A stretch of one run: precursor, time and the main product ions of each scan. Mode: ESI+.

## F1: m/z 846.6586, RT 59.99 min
mass/charge	184.151	284.028	464.422	499.257	509.416	537.856	552.492	560.291	561.628	660.795	661.654	663.815	705.734	723.646	749.534	786.786	787.589	803.657
Height	12	10	15	15	13	11	8	14	10	11	12	17	88	26	16	54	100	59

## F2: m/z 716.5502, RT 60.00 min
mass/charge	95.084	97.100	109.100	111.115	121.100	135.115	149.130	184.071	265.249	280.296	294.312	325.270	339.285	353.301	364.256	378.272	392.287
Height	5	4	4	2	5	6	3	22	3	8	3	34	100	15	3	16	5

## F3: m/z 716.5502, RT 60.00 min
mass/charge	183.999	325.277	339.276	353.341	364.324	378.268	392.341	698.718
Height	7	7	27	4	14	100	38	24

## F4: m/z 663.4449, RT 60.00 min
mass/charge	439.197	495.259	551.320	607.382
Height	14	100	69	19

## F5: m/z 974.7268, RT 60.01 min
mass/charge	630.756	631.654	632.724	650.720	954.887	955.968	956.774
Height	4	13	16	5	2	5	100

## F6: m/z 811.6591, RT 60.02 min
mass/charge	183.949	207.951	487.108	490.343	503.239	513.357	607.803	629.653	632.973	648.639	650.663	688.741	721.485	752.676	753.539	769.615	776.903	794.826
Height	59	4	4	8	5	3	9	43	6	4	22	5	3	20	100	12	7	28

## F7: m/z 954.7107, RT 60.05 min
mass/charge	252.266	264.265	265.269	282.275	600.600	612.600	614.615	630.610
Height	15	100	7	15	3	5	7	7

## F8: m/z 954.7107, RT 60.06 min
mass/charge	264.259	600.700	612.661	614.690	630.674	792.686
Height	46	7	100	17	96	10

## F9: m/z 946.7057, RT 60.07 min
mass/charge	412.099	448.469	492.670	547.353	622.836	668.096	711.701	745.145	857.729	859.055	859.935	885.495	904.771	928.952	929.796	936.870
Height	47	71	45	59	56	77	54	86	61	49	87	17	34	100	87	55

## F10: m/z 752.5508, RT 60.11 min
mass/charge	327.400	392.386	459.346	523.416	524.468	564.668	611.489	627.598	628.687	629.609	654.697	689.757	693.622	702.424	708.908	709.672	749.266
Height	6	22	3	4	6	4	2	90	100	4	5	3	6	3	7	5	7

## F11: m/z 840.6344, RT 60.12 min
mass/charge	183.999	184.862	435.301	446.367	503.070	516.211	528.355	531.482	550.629	634.901	657.492	712.803	780.730	781.645	782.436	810.767	822.745	828.296
Height	100	8	5	6	3	4	4	3	4	3	4	9	3	19	3	3	12	6

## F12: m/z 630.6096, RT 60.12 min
mass/charge	252.266	264.265	282.276	612.598	630.610
Height	13	100	20	2	3

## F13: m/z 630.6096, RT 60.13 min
mass/charge	264.206	282.242	342.355	366.378	408.472	600.678	612.617
Height	67	9	3	3	3	14	100

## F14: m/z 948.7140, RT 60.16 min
mass/charge	308.349	492.588	604.704	605.816	606.751	622.754	623.852	735.723	768.811	786.646	806.883	873.867	889.921	890.669	911.258	922.051	930.802	932.215
Height	5	10	5	15	11	4	10	5	5	4	5	9	26	5	7	7	100	8

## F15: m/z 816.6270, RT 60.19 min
mass/charge	184.027	185.019	185.999	506.350	631.753	693.597	757.595
Height	100	26	9	2	4	2	14

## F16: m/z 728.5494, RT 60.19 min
mass/charge	95.084	97.100	109.100	111.115	121.100	123.115	135.115	149.130	245.223	265.249	292.296	294.311	337.269	339.285	364.257	365.300	390.272	392.287
Height	8	4	6	2	6	3	4	3	2	3	8	4	38	100	3	14	17	8

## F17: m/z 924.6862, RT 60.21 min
mass/charge	208.875	454.105	464.401	465.485	490.458	494.478	539.476	728.537	785.270	806.704	822.605	864.589	865.720	880.959	895.317	905.829	907.266	907.894
Height	10	7	13	15	8	8	13	12	17	14	14	100	21	8	27	27	9	13

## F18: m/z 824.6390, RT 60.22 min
mass/charge	184.002	185.054	186.048	262.099	508.501	555.709	617.684	618.594	639.703	641.618	644.616	681.783	682.889	683.747	765.027	765.652	766.769	781.672
Height	100	14	5	7	3	4	5	3	3	6	4	6	14	76	5	30	3	2

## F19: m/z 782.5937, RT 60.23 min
mass/charge	497.396	599.731	723.684	724.566	736.710	765.066
Height	3	21	100	6	4	3

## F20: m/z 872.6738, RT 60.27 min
mass/charge	184.004	309.386	310.096	464.357	490.529	491.384	492.499	503.358	563.651	607.675	687.762	689.767	731.670	812.691	813.733	829.802	854.722	855.555
Height	30	9	18	56	26	12	9	11	9	11	70	16	54	54	100	19	33	24

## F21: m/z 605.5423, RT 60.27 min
mass/charge	93.069	95.084	97.100	107.084	109.100	111.115	121.100	123.115	135.115	137.131	149.130	151.146	163.146	247.238	264.265	265.250	267.265	605.542
Height	10	69	39	9	48	20	30	22	28	10	14	6	7	13	28	25	9	100

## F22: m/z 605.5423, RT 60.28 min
mass/charge	135.074	137.127	149.140	151.097	163.139	247.287	249.234	264.227	265.183	266.232	267.253	282.248	321.235	323.288	341.316	531.606	586.657	587.626
Height	6	8	6	8	5	15	5	20	100	10	40	5	11	6	13	14	8	24

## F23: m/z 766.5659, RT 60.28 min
mass/charge	95.084	119.084	121.100	129.053	133.099	146.980	184.071	203.176	269.223	308.327	361.269	389.300	406.303	561.515	625.508	668.466	707.488	766.564
Height	7	9	7	6	7	15	80	14	8	11	100	12	35	6	7	13	27	9

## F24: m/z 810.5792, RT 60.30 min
mass/charge	124.998	146.980	184.071	207.995	605.542	627.524	751.515	810.588
Height	2	42	100	2	18	32	9	3

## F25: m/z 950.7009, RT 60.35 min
mass/charge	493.551	526.536	609.809	612.681	639.385	644.723	679.654	757.706	768.658	795.657	810.746	827.600	862.739	874.732	890.734	892.747	932.209	933.117
Height	8	8	16	8	14	8	9	7	37	10	11	100	7	8	32	8	14	11

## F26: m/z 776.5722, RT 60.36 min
mass/charge	184.036	387.672	392.326	414.333	483.330	511.500	548.771	591.683	635.723	652.751	653.668	667.436	678.692	732.356	733.551	734.731	757.451	758.443
Height	24	2	12	7	2	4	2	7	11	8	9	3	5	3	100	2	2	8

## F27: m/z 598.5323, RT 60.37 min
mass/charge	264.291	370.111	467.785	470.528	511.600	535.427	567.221	580.593	581.615
Height	100	16	5	9	21	11	7	14	21

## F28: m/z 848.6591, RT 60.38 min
mass/charge	184.039	554.514	612.672	641.808	665.595	693.028	707.749	761.793	789.774	790.894	798.970	830.725	831.414
Height	100	3	2	9	5	4	37	4	17	3	2	6	4

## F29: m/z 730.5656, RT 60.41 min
mass/charge	135.115	184.071	294.312	338.273	339.285	340.288	341.291	353.300	364.256	367.316	392.287	589.549
Height	2	23	3	2	100	6	4	4	7	40	18	6

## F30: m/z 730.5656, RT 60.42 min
mass/charge	607.642	658.691	675.386	700.299	711.845	713.347	726.297
Height	100	22	43	21	37	10	11

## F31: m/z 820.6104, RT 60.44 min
mass/charge	184.145	612.786	635.564	637.629	640.777	658.740	697.626	733.431	749.420	761.590	762.377	777.664
Height	11	2	3	4	3	4	3	3	3	100	5	3

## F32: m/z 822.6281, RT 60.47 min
mass/charge	184.019	639.634	681.681	762.706	763.615
Height	100	3	11	2	15

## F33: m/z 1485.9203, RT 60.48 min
mass/charge	546.606	616.697	740.556	744.746	746.950	747.642	762.769	768.671	769.928	783.637	970.462	1033.394	1097.765	1142.579	1201.851	1265.863	1339.983	1467.910
Height	44	40	62	61	59	50	50	50	49	47	60	43	58	100	90	47	68	52

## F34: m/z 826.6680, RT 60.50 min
mass/charge	184.058	185.119	517.116	605.372	619.749	641.789	643.837	681.199	685.562	706.512	728.305	739.637	766.749	767.568	791.379	792.286	808.696	809.716
Height	57	14	3	4	3	18	5	3	18	3	6	8	8	100	7	3	8	5

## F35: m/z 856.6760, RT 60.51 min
mass/charge	184.032	478.416	479.715	492.522	516.769	531.127	574.467	671.663	715.740	769.512	797.595	813.341	819.789	837.333	838.550	840.070	845.164	852.358
Height	100	30	16	12	11	20	11	11	14	30	79	15	12	11	48	11	14	11

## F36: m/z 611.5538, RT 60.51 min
mass/charge	95.084	97.100	109.100	111.115	113.058	123.115	125.131	131.068	137.131	149.079	221.081	239.233	283.259	284.263	285.005	313.269	355.065	356.065
Height	100	39	70	18	8	36	7	40	16	20	7	32	14	8	7	12	15	17

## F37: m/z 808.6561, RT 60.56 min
mass/charge	264.328	616.659	628.634	630.650	646.630
Height	3	6	100	11	41

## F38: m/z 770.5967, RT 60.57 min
mass/charge	184.063	387.100	465.363	477.437	502.395	503.196	504.465	530.530	563.704	629.710	646.733	710.723	711.691	726.555	727.452	753.623
Height	100	3	4	2	4	3	4	4	3	4	2	10	52	3	5	3

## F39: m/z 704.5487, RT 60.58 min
mass/charge	95.084	109.100	184.071	239.234	257.244	294.312	313.269	340.288	341.300	392.287
Height	2	2	16	3	4	6	100	2	6	16

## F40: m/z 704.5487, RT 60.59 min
mass/charge	183.994	313.268	364.280	392.302	563.530	686.576
Height	2	19	6	100	3	14

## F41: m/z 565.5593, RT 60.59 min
mass/charge	281.292	282.276	299.302	309.323	310.307	327.333	565.557
Height	30	98	45	28	100	42	4

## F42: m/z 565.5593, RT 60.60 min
mass/charge	136.084	151.124	207.260	241.150	243.949	282.266	311.379	327.388	357.258	394.267	398.911	481.766	507.530	509.169	510.423	523.502	547.783	548.642
Height	10	8	10	8	12	24	7	100	8	7	6	10	28	14	5	5	60	6

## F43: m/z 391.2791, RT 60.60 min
mass/charge	91.053	93.069	95.085	109.099	121.100	149.021	167.032	293.300
Height	2	2	6	2	3	100	8	12

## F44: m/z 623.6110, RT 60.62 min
mass/charge	277.245	325.052	329.238	371.205	381.378	436.200	451.914	494.586	511.383	565.624	567.384	573.789	591.366	593.523	603.715	605.569	606.478	615.347
Height	4	4	5	4	3	4	4	4	8	55	30	4	4	13	9	100	16	6

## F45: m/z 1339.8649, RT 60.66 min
mass/charge	561.358	679.798	777.505	782.762	898.844	957.018	971.702	1007.911	1031.780	1038.604	1056.866	1118.776	1156.370	1197.965	1304.699	1322.101	1323.062	1324.111
Height	12	8	9	14	9	19	13	13	11	8	13	14	16	15	14	100	19	17

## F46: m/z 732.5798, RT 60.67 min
mass/charge	184.066	185.001	213.223	364.325	465.267	507.752	522.625	544.610	563.503	586.638	608.783	634.687	635.666	661.308	673.096	690.031	713.602
Height	100	3	9	5	3	7	10	4	2	3	5	4	7	4	3	2	8

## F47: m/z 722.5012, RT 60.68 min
mass/charge	184.005	185.061	186.125	364.417	483.485	577.603	581.622	599.742	705.519	706.703
Height	100	31	11	3	3	16	2	28	11	3

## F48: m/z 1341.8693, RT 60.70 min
mass/charge	368.017	606.399	665.636	703.874	787.486	799.430	813.395	891.658	1034.522	1120.688	1137.096	1187.075	1254.659	1282.246	1282.953	1283.680	1305.833	1324.079
Height	11	13	13	15	26	15	10	31	12	24	14	10	16	13	15	20	11	100

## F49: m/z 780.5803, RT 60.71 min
mass/charge	91.053	93.069	95.084	105.069	107.084	109.100	119.084	121.099	131.084	133.099	135.115	294.311	312.323	389.299	392.287
Height	2	4	5	3	3	3	3	5	2	3	4	14	2	100	19

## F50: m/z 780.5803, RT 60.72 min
mass/charge	389.316	392.315	762.634
Height	36	100	22

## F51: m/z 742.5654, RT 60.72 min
mass/charge	95.084	109.100	129.053	146.980	184.071	259.239	337.269	339.285	351.285	353.300	365.300	378.272	379.316	392.287	537.516	601.508	683.489	742.567
Height	9	7	7	10	68	14	15	13	100	9	39	9	38	27	14	6	31	8

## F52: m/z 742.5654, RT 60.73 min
mass/charge	183.994	293.994	373.187	403.187	443.450	459.437	474.265	478.400	504.387	600.621	640.320	681.600	682.635	683.588	684.288	719.065	723.545	724.593
Height	16	19	11	14	13	8	17	12	32	17	25	19	82	100	24	21	9	19

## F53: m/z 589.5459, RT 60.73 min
mass/charge	93.069	95.084	97.064	97.100	107.084	109.100	111.115	121.100	123.115	135.115	137.131	149.130	163.146	251.233	265.249	279.264	307.295	571.534
Height	31	88	24	50	28	53	21	66	28	63	12	27	11	9	11	100	32	11

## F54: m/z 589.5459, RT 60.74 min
mass/charge	165.153	179.181	251.172	252.247	259.173	265.315	305.292	341.301	350.412	355.427	368.362	513.606	515.525	533.562	545.651	547.395	571.667	572.798
Height	14	28	29	80	16	100	15	21	17	19	36	18	26	22	21	18	38	98

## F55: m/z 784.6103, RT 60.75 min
mass/charge	183.992	264.256	309.166	591.605	592.741	602.599	603.675	604.651	605.552	606.659	620.700	621.716	622.653	725.512	766.676
Height	11	3	2	2	6	17	34	100	7	10	9	10	49	16	4

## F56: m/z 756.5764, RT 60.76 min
mass/charge	146.980	164.006	184.071	292.295	339.285	363.284	364.288	365.290	367.316	390.271	392.286	393.299	551.534	573.525	615.563	697.506	712.515	756.578
Height	19	5	100	5	11	9	15	10	91	15	3	4	18	5	10	51	5	16

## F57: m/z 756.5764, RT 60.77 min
mass/charge	164.026	392.333	393.431	405.474	419.312	490.389	555.886	557.555	612.633	632.811	633.654	667.828	693.890	696.524	697.586	712.662	738.878	743.408
Height	11	18	13	10	15	11	10	10	15	12	65	14	15	33	18	100	32	13

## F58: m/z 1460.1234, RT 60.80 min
mass/charge	339.343	364.271	367.284	392.314	589.602	712.689	730.575	731.239	952.923	980.809
Height	5	11	8	18	18	5	100	2	17	12

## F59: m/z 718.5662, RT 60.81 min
mass/charge	184.029	322.358	553.916	660.512
Height	100	4	3	2

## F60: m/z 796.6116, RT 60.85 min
mass/charge	183.994	265.127	528.474	590.510	604.782	613.799	616.738	673.820	722.613	737.601
Height	100	3	2	3	2	5	17	7	3	21

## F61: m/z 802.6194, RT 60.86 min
mass/charge	184.026	184.888	414.275	414.881	464.304	509.281	619.755	661.649	662.493	679.678	759.602	760.379	784.766	785.672
Height	100	6	13	2	2	7	3	6	3	5	82	9	2	3

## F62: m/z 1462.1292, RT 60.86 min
mass/charge	339.325	340.253	364.281	365.263	367.371	392.310	393.376	589.641	590.649	591.706	713.676	730.650	731.610	732.696	953.898	954.914	981.914	982.865
Height	7	6	11	12	7	23	17	11	14	11	6	52	100	54	9	8	12	14

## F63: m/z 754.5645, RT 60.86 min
mass/charge	95.084	120.965	121.100	135.115	145.996	164.006	205.192	271.238	294.312	363.284	391.315	392.287	590.549	612.531	613.539	710.508	711.511	754.554
Height	5	16	7	5	5	44	7	9	7	100	14	27	11	9	5	52	21	7

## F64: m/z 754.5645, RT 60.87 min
mass/charge	163.951	363.312	364.343	386.307	387.303	392.352	393.309	414.286	415.292	590.613	612.649	613.627	630.634	695.570	709.616	710.631	711.613	736.638
Height	3	14	3	3	3	50	3	5	4	2	3	5	5	4	7	100	33	10

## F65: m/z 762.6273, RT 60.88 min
mass/charge	183.979	185.119	186.102	430.389	448.440	495.513	510.477	523.509	553.617	577.612	604.550	616.839	623.619	638.626	639.679	677.609	719.447	735.390
Height	100	19	11	8	4	4	3	3	5	4	6	9	3	3	7	7	6	4

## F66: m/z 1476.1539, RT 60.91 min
mass/charge	339.245	364.321	392.295	490.541	589.641	605.545	606.330	730.010	730.741	744.445	745.594	746.601	772.670	787.817	968.951	996.500	997.107
Height	3	6	9	5	3	96	2	5	29	3	7	100	4	2	6	8	8

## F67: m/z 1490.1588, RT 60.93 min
mass/charge	619.592	718.653	720.710	730.629	732.548	744.662	746.692	758.749	760.620	772.665	773.580	786.831	798.702	901.723	929.823	955.727	1010.964	1431.198
Height	25	57	10	8	17	74	100	21	40	91	16	14	10	10	13	9	10	8

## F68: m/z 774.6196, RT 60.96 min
mass/charge	184.004	185.004	185.963	505.384	506.454	731.468	774.614
Height	100	22	9	3	3	3	11

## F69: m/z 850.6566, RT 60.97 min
mass/charge	184.012	264.293	368.714	555.504	557.012	667.530	668.491	791.648	794.607	832.873
Height	100	4	2	4	3	15	8	21	2	2

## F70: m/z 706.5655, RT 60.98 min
mass/charge	95.084	124.998	184.071	239.234	282.275	313.269	314.273	315.276	393.290	565.547
Height	2	2	100	2	5	13	19	9	3	12

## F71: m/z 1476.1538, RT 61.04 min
mass/charge	591.682	605.573	690.653	705.968	706.787	718.708	720.615	731.817	732.719	734.708	746.776	758.730	760.655	772.568	773.782	774.678	786.498	998.906
Height	13	25	15	13	69	60	20	37	22	13	100	20	80	37	19	16	25	15

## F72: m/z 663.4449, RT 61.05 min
mass/charge	279.293	307.301	309.232	322.231	453.488	551.383	607.339	608.637	645.537	647.788
Height	2	5	4	3	6	11	100	2	5	4

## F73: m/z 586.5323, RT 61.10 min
mass/charge	274.175	398.331	545.776	569.670	586.537
Height	7	11	6	5	100

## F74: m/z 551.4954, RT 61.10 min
mass/charge	95.084	97.100	109.100	111.115	123.115	125.131	137.131	139.146	151.146	165.162	179.178	184.071	221.223	239.234	439.197	495.259	551.495
Height	46	14	35	6	20	3	10	1	4	3	1	1	5	27	1	3	100

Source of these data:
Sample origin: Homo sapiens
Mass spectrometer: LTQ Orbitrap Velos
Method: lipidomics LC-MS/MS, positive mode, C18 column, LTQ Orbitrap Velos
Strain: Calu-3
Extract: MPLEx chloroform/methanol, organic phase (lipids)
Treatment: pandemic H1N1 influenza virus (Cal04)
Material: cultured lung cells, lipid extract
Time: 0 h
Study: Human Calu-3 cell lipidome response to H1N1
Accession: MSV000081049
